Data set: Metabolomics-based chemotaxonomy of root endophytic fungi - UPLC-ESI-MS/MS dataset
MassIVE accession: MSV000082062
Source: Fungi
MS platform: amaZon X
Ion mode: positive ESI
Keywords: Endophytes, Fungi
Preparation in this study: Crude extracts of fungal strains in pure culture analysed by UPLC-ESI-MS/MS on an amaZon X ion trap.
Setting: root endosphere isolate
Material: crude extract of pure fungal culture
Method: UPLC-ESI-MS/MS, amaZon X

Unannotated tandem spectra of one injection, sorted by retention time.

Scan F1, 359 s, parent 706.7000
380.3409;0.04
398.3202;0.33
399.2862;0.08
560.3326;1.00
561.3142;0.35
562.3108;0.07
689.1321;0.06

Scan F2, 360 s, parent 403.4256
245.1211;0.22
246.1478;0.08
247.1237;0.08
249.0841;0.83
250.1603;0.13
263.1437;0.27
345.1176;0.06
357.1427;0.65
358.1746;0.17
367.1229;0.20
375.1966;0.07
380.0012;0.05
380.2775;0.05
381.1764;0.06
384.0761;0.12
385.1888;1.00
386.1292;0.39
387.2079;0.44

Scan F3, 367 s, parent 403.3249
227.0978;0.36
228.1374;0.07
245.1071;0.29
263.1200;1.00
264.1359;0.17
367.1421;0.36
368.1707;0.12
383.1669;0.14
384.1992;0.08
385.1435;0.70
386.0966;0.10
387.1017;0.06

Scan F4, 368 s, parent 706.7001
387.1576;0.26
398.3403;0.28
488.9599;0.19
560.2977;1.00
561.2007;0.33
561.5646;0.21
668.9268;0.23
669.3068;0.20
670.0284;0.23
670.1973;0.21
670.9946;0.22
672.0901;0.42
687.1934;0.96
688.1406;0.68
688.3400;0.29
689.0185;0.38
689.2939;0.21
690.0271;0.36

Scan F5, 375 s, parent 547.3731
232.9773;0.07
234.9175;0.07
292.9670;0.10
359.9819;0.26
362.0198;0.09
420.0329;1.00
421.0129;0.18
422.0059;0.38
460.0250;0.09

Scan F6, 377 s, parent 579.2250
445.0677;0.04
471.0463;0.11
473.0510;0.08
487.0486;0.12
488.0296;0.04
515.0243;0.09
517.0526;0.06
533.0289;1.00
534.0056;0.34
534.9940;0.05
542.9828;0.05
561.0187;0.10
561.9893;0.04

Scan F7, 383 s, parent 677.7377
401.2289;0.10
402.1919;0.05
487.0474;0.04
488.2222;0.10
519.1627;1.00
520.1575;0.48
521.1436;0.15
598.6880;0.05
599.2109;0.05
599.7826;0.09
600.5136;0.09
627.1664;0.07
641.1423;0.06
642.1647;0.05
645.1288;0.07
659.1569;0.66
660.1627;0.34
661.1636;0.08

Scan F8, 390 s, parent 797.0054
539.0344;1.00
540.0042;0.16
621.3713;0.04
621.8753;0.26
622.3001;0.79
622.6638;0.90
623.0130;0.19
623.2590;0.10
623.5546;0.15
623.8333;0.05

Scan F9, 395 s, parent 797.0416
539.0436;1.00
540.0548;0.14
621.8037;0.15
622.3618;0.92
622.6760;0.72
622.9847;0.30
623.3214;0.13
623.6450;0.13
623.9141;0.08
779.3103;0.16

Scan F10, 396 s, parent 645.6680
487.1800;0.14
488.2015;0.05
505.1748;1.00
506.1416;0.41
507.1537;0.24
583.0776;0.08
583.4835;0.10
583.9366;0.04
584.4559;0.06
584.7957;0.04
609.1471;0.05
627.1373;0.37
628.1672;0.19
629.1303;0.12

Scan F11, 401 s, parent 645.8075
434.1343;0.08
436.6747;0.12
485.8971;0.12
486.3006;0.08
487.1716;0.40
488.1898;0.16
505.1615;0.97
506.1693;0.39
507.1418;0.25
599.2123;0.10
601.1569;0.09
609.1276;0.08
610.1074;0.08
611.1260;0.12
626.2745;0.13
627.1392;1.00
628.1214;0.35
629.1139;0.54

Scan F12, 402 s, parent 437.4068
211.0837;0.07
380.1605;0.09
401.1486;1.00
402.1602;0.24
409.2000;0.09
419.1303;0.14
420.1725;0.05

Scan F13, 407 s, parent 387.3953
162.9978;0.05
229.1251;1.00
230.1264;0.15
341.2209;0.04
369.1504;0.21

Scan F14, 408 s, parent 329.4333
105.0699;0.06
133.0997;0.06
147.0402;0.08
169.1561;0.09
187.1659;0.16
189.1146;0.13
199.1024;0.08
203.1058;0.07
221.0521;0.06
237.0105;0.07
247.1242;0.07
255.1482;0.06
273.0967;0.07
287.0913;0.09
293.1298;0.39
294.1298;0.11
311.1715;1.00
312.1331;0.22

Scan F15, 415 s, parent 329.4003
133.1767;0.08
147.1205;0.13
161.1723;0.08
163.1577;0.09
187.1185;0.17
189.1406;0.12
201.1116;0.10
237.0446;0.09
251.1643;0.13
255.1027;0.09
265.1757;0.09
273.0980;0.13
275.1514;0.09
283.2262;0.09
293.1153;0.52
294.1174;0.07
311.1669;1.00
312.1554;0.16

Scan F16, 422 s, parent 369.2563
229.1103;0.22
331.2427;0.05
349.1857;1.00
350.1528;0.54
351.1846;0.07

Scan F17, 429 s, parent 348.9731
185.1199;0.09
189.1780;0.04
203.1157;0.09
221.0736;0.38
251.1397;0.12
289.1204;0.07
295.1427;0.06
311.2112;0.13
313.1986;0.07
329.1576;1.00
330.1399;0.24
331.1687;0.19

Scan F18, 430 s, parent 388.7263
162.9946;0.22
165.0046;0.05
227.1124;0.09
228.0822;0.14
229.1259;1.00
230.1806;0.13
231.1181;0.60
232.1607;0.05
247.1305;0.24
341.1216;0.05
369.1292;0.75
370.1560;0.18
371.1859;0.35
372.1522;0.07

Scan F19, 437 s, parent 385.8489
163.0078;0.34
227.0751;1.00
228.1619;0.14
229.1126;0.59
245.0969;0.17
246.1644;0.05
247.1726;0.08
329.2632;0.07
339.1429;0.04
341.2038;0.09
349.2328;0.07
351.2003;0.05
367.0994;0.67
368.1788;0.16
369.1085;0.31

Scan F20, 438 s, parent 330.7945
147.1191;0.09
161.1377;0.09
189.1179;0.15
191.1336;0.11
201.0804;0.12
207.0847;0.23
217.1259;0.09
221.0838;0.24
223.1181;0.12
225.0673;0.10
235.1325;0.09
253.1154;0.09
275.1501;0.14
277.1576;0.10
295.1249;0.63
311.1603;0.19
313.1694;1.00
314.1883;0.14

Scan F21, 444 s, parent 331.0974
145.0216;0.12
147.1080;0.19
187.1040;0.15
189.1402;0.18
201.0889;0.13
203.0999;0.13
207.0466;0.21
221.0632;0.22
239.1104;0.12
247.0839;0.12
273.1204;0.12
275.1638;0.18
293.1465;0.30
295.1880;0.47
311.1201;0.56
312.1696;0.17
313.1766;1.00
314.1962;0.14

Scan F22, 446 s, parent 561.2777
259.0613;0.17
271.0089;0.31
340.9788;0.22
399.1946;0.10
497.0355;0.39
498.0608;0.13
499.0196;0.16
501.0160;0.26
502.0547;0.10
515.0311;0.77
516.0564;0.29
517.1002;0.10
525.0031;1.00
525.9752;0.21
530.9926;0.24
542.1511;0.10
542.9867;0.85
543.9731;0.31

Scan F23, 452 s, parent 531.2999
175.0462;0.05
217.0152;0.15
244.9658;0.04
258.9956;1.00
260.0035;0.15
273.0226;0.42
273.9869;0.07
443.0380;0.04
445.0516;0.14
445.9773;0.05
466.9682;0.07
469.0164;0.05
485.0147;0.13
513.0320;0.12

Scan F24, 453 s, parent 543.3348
175.0020;0.15
202.9847;0.28
244.9890;0.74
246.0087;0.12
296.9287;0.22
298.0053;0.06
298.9859;1.00
299.9736;0.12
324.9551;0.07
497.0727;0.05
515.0186;0.26
516.0754;0.09
524.9962;0.21
525.9728;0.06
526.9418;0.08

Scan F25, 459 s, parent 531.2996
216.9845;0.12
244.9737;0.06
259.0108;1.00
260.0109;0.14
272.9918;0.35
273.9350;0.06
431.1395;0.31
432.1255;0.09
433.1151;0.04
443.0660;0.07
445.0701;0.14
467.0108;0.07
485.0214;0.11
511.2944;0.06
512.0770;0.06
513.1183;0.20
514.0801;0.14
514.9949;0.04

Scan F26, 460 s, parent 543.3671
203.0231;0.16
244.9994;0.40
246.0368;0.10
297.0322;0.14
299.0034;0.52
326.9944;0.14
497.0160;0.13
498.0457;0.24
499.0344;0.10
501.0955;0.09
503.3117;0.11
507.0206;0.31
508.0618;0.17
515.0255;0.09
523.9538;0.38
525.0389;1.00
526.0048;0.40
527.0259;0.52

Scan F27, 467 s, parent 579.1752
219.0857;0.30
259.0151;0.30
310.9841;0.20
355.0524;0.23
361.0082;0.37
452.9580;0.20
479.0799;0.24
497.0172;1.00
497.9764;0.41
499.0187;0.55
515.0402;0.42
525.0012;0.37
537.0819;0.21
542.9438;0.88
560.0148;0.54
560.9341;0.62
561.9703;0.30
563.1788;0.39

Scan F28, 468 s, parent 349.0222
189.0915;0.11
191.1151;0.10
221.0479;0.09
265.2859;0.05
291.1117;0.05
295.1169;0.22
296.0869;0.06
303.1614;0.10
311.1396;0.07
313.1497;0.70
314.1561;0.22
329.1769;0.30
330.1566;0.23
331.1837;1.00
332.1328;0.07

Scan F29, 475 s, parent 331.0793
185.1215;0.04
187.1399;0.05
189.2127;0.13
191.1075;0.07
221.0866;0.08
235.0992;0.05
247.0642;0.06
273.1128;0.06
277.1367;0.04
293.1409;0.07
295.1666;0.39
296.1600;0.07
311.1639;0.25
312.1481;0.05
313.1829;1.00
314.2064;0.18

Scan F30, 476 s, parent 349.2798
189.1568;0.04
221.0872;0.05
289.1601;0.05
293.0971;0.04
295.1802;0.07
311.1543;0.09
312.1965;0.09
313.1695;0.31
314.1583;0.04
329.1865;1.00
330.1534;0.60
331.1537;0.40

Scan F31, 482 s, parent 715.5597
229.1310;0.05
369.1686;1.00
370.1846;0.27
509.1747;0.13
510.1582;0.04
697.2634;0.08

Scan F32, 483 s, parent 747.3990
382.0709;0.61
383.0547;0.28
385.0973;0.12
400.0271;0.16
401.0929;0.43
402.1104;0.11
403.1007;0.13
421.6635;0.10
422.3926;0.09
463.2979;0.13
540.0796;0.73
541.1027;0.14
605.2377;0.17
606.2388;0.12
607.2427;1.00
608.2162;0.36
728.2236;0.42
729.2599;0.25

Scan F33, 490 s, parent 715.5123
351.1432;0.04
369.1717;1.00
370.2077;0.18
403.1176;0.04
509.1951;0.14
510.2297;0.04
695.3079;0.14
696.3171;0.15
697.2748;0.30
698.3736;0.08

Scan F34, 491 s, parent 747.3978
369.1407;0.37
382.1302;0.16
383.1381;0.34
385.1772;0.21
399.1224;0.16
401.1433;0.25
540.1726;0.16
589.2563;0.14
591.2838;0.36
607.2454;1.00
608.2062;0.30
609.2871;0.44
711.1932;0.14
715.2993;0.18
727.1702;0.34
728.2455;0.47
729.2700;0.54
730.1473;0.26

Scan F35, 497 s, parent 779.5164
385.1193;0.20
399.2135;0.11
401.1773;0.77
402.1383;0.14
415.1381;0.12
431.1615;0.17
519.0175;0.40
520.0774;0.18
717.3368;0.31
731.3312;0.33
732.3058;0.12
733.3205;0.71
734.3301;0.18
747.3225;0.12
759.2560;0.64
760.2608;0.43
761.2780;1.00
762.2922;0.58

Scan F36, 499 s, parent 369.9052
163.0093;0.21
229.1129;1.00
230.1088;0.13
231.1389;0.75
351.1493;0.05

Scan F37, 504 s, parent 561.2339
245.0546;0.08
273.0128;0.19
481.0594;0.40
482.0524;0.12
483.0107;0.12
486.9937;0.10
497.0086;0.54
498.0501;0.22
499.0443;0.50
500.0294;0.22
515.0482;0.14
516.0487;0.14
525.0359;0.37
525.9615;0.17
541.9825;0.10
543.0065;1.00
543.9913;0.35
544.9783;0.14

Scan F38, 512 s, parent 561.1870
244.9918;0.08
272.9423;0.09
462.1487;0.24
463.0953;0.08
471.0717;0.13
481.0248;0.29
482.0460;0.11
487.0752;0.10
497.0202;0.43
498.0268;0.16
499.0380;0.44
499.9992;0.14
514.9918;0.18
517.0098;0.07
524.9850;0.40
526.0496;0.11
543.0192;1.00
543.9902;0.35

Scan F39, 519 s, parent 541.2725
485.0382;0.29
486.0209;0.08
498.0515;0.12
498.9937;1.00
500.0045;0.31
501.0194;0.07
513.0040;0.98
513.9956;0.26
515.0228;0.07
525.9469;0.12
526.9916;0.05

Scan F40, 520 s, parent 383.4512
145.9280;0.17
176.9867;0.27
199.0622;0.11
229.1866;1.00
230.0870;0.38
231.0588;0.22
276.8031;0.07
279.1780;0.07
283.0168;0.06
283.9594;0.14
295.2407;0.08
296.0219;0.11
309.2719;0.11
337.2887;0.07
340.3055;0.13
365.1169;0.71
366.1419;0.10
374.1234;0.13

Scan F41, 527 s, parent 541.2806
485.0313;0.25
486.0239;0.06
498.0027;0.12
499.0095;1.00
500.0183;0.28
500.9366;0.04
513.0062;0.89
514.0078;0.26
514.9763;0.07
523.0507;0.08
524.9946;0.13
526.0126;0.14
526.9818;0.04

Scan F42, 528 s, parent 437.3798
223.2369;0.10
227.0906;0.10
281.0863;0.14
283.1288;1.00
285.1279;0.32
295.1639;0.34
297.1156;0.11
303.0627;0.16
303.9853;0.10
353.1525;0.10
365.1471;0.23
391.2374;0.13
393.2159;0.36
403.2496;0.28
418.2216;0.18
419.1964;0.26
420.1814;0.12
421.2166;0.70

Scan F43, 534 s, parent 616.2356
284.9600;0.08
357.9914;0.05
376.0229;0.15
597.1355;0.04
597.9716;1.00
598.9459;0.40
599.9534;0.15

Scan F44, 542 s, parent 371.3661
163.0294;0.05
208.8968;0.04
268.2061;1.00
269.2725;0.34
289.1198;0.04
353.2474;0.05

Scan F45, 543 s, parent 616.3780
201.1026;0.18
311.1096;0.09
327.2067;0.10
397.0392;0.08
498.1324;0.07
539.0905;0.10
556.0641;0.08
557.1242;0.11
561.1503;0.12
569.1610;0.10
579.0968;0.08
581.1509;0.26
582.1221;0.13
597.1897;0.93
598.0201;0.72
599.1516;1.00
600.0667;0.22
600.2611;0.08

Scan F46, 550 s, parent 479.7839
229.1018;0.09
241.0258;0.33
275.0970;0.32
305.1782;0.06
323.1168;0.06
341.2426;0.60
367.0613;0.05
379.1071;0.10
380.2923;0.05
380.8968;0.05
404.2742;0.10
433.9595;0.05
447.1801;0.06
460.1824;0.08
460.8639;0.05
461.2532;1.00
462.1769;0.19
463.2271;0.25

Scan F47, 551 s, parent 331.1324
161.1579;0.04
187.1649;0.06
189.1660;0.13
191.1134;0.10
203.1664;0.04
221.1136;0.07
223.1131;0.05
239.1384;0.05
267.1786;0.05
277.1738;0.07
295.1581;0.69
296.2221;0.10
313.1603;1.00
314.1776;0.20

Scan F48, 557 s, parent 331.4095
161.0767;0.05
189.1584;0.14
191.1144;0.10
203.1344;0.06
211.0858;0.06
221.0285;0.04
235.1283;0.05
239.1012;0.05
253.1401;0.05
277.1975;0.12
295.1367;0.44
296.1544;0.10
313.1798;1.00
314.1600;0.20

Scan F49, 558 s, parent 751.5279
435.3351;0.34
436.3043;0.09
575.3320;0.10
576.2781;0.04
593.3027;1.00
594.3013;0.38
595.3359;0.08
611.2799;0.05
733.3241;0.17
734.3450;0.07

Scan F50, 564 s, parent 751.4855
371.1806;0.13
401.2393;0.05
435.3062;0.33
436.3271;0.14
575.3307;0.19
576.3257;0.07
593.2944;1.00
594.3157;0.33
595.3044;0.05
715.2980;0.05
732.3707;0.05
733.3351;0.20
734.3700;0.09

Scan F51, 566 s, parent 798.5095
437.1651;0.20
510.0251;0.28
527.0011;0.20
528.0583;0.44
733.3366;0.54
734.3448;0.28
735.2278;0.26
750.2924;0.29
751.3401;0.21
752.3046;0.27
762.0864;0.15
762.9843;0.31
778.2474;0.46
779.0675;0.29
780.0927;0.47
781.0901;1.00
787.0226;0.17
796.4662;0.48

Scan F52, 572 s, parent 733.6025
387.2256;0.07
435.3205;0.29
436.3161;0.11
575.2904;0.44
576.3021;0.17
577.2822;0.06
593.2886;1.00
594.2883;0.36
595.2648;0.07
713.2948;0.06
714.1754;0.05
715.3682;0.26
716.3317;0.11
731.3157;0.12

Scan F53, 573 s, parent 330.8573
147.1292;0.05
159.0829;0.05
161.1127;0.07
187.1528;0.08
189.1621;0.13
191.1816;0.04
201.1694;0.14
203.1054;0.15
221.0963;0.05
225.0672;0.06
235.1285;0.05
253.1317;0.08
277.1646;0.11
295.1896;0.72
296.2432;0.07
312.2881;0.09
313.1614;1.00
314.2456;0.16

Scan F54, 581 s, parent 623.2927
369.0854;0.43
423.2091;1.00
424.0979;0.15
448.1484;0.14
477.2213;0.41
478.2016;0.12
495.1549;0.21
551.2028;0.51
552.1655;0.42
569.1150;0.45
575.9281;0.14
586.0914;0.17
604.2729;0.35
605.0750;0.23
606.1496;0.17
606.4646;0.15
611.9594;0.13
621.2854;0.25

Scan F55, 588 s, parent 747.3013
385.2036;1.00
386.1461;0.19
409.0202;0.23
575.2969;0.29
587.2903;0.22
591.2844;0.90
607.1761;0.22
692.9507;0.20
693.2505;0.42
701.2946;0.24
709.2584;0.39
714.4937;0.32
727.2408;0.93
728.1536;0.44
729.3638;0.61
730.1729;0.32
731.3765;0.53
745.4590;0.20

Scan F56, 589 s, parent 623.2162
192.9855;0.07
263.0247;0.07
299.1256;0.13
312.9576;0.06
348.1084;0.06
349.1064;1.00
419.1642;0.65
468.1639;0.10
469.1170;0.62
569.2626;0.04
603.2053;0.05
603.9053;0.05
605.1996;0.05
605.9029;0.05
606.1792;0.05
621.3256;0.78

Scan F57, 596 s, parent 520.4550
184.0464;0.42
309.1472;0.21
317.1155;0.22
366.3247;0.23
394.2375;0.24
414.2737;0.28
420.3573;0.41
421.1042;0.20
460.1514;0.20
463.1024;0.24
477.8295;0.33
501.1201;0.32
501.5841;0.23
502.2113;1.00
502.3703;0.28
503.3366;0.45
504.2639;0.40
512.6260;0.32

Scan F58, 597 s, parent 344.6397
102.1250;0.50
120.0978;0.99
121.1241;0.04
240.2750;0.07
282.2905;0.05
299.1761;0.06
300.3143;1.00
301.2797;0.16
325.1695;0.06
326.3022;0.06
327.1113;0.05

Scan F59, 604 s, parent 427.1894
149.1596;0.35
209.1149;0.35
243.1152;0.40
244.1040;0.43
245.1166;0.41
267.1080;0.80
268.1337;0.19
271.2008;0.24
283.1618;0.28
285.1394;0.70
313.1593;0.22
325.2275;0.35
339.1838;1.00
340.2396;0.25
389.2882;0.25
407.2996;0.46
408.2904;0.21
409.2971;0.76

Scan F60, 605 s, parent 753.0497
387.2207;0.06
437.3147;0.34
438.3525;0.06
527.2206;0.06
575.4211;0.04
577.3379;0.16
578.3388;0.07
593.3108;0.30
594.2875;0.19
595.2728;1.00
596.3107;0.32
717.3797;0.08
718.2439;0.06
733.3614;0.24
734.3029;0.15
735.3589;0.47
736.3929;0.16
751.4183;0.05
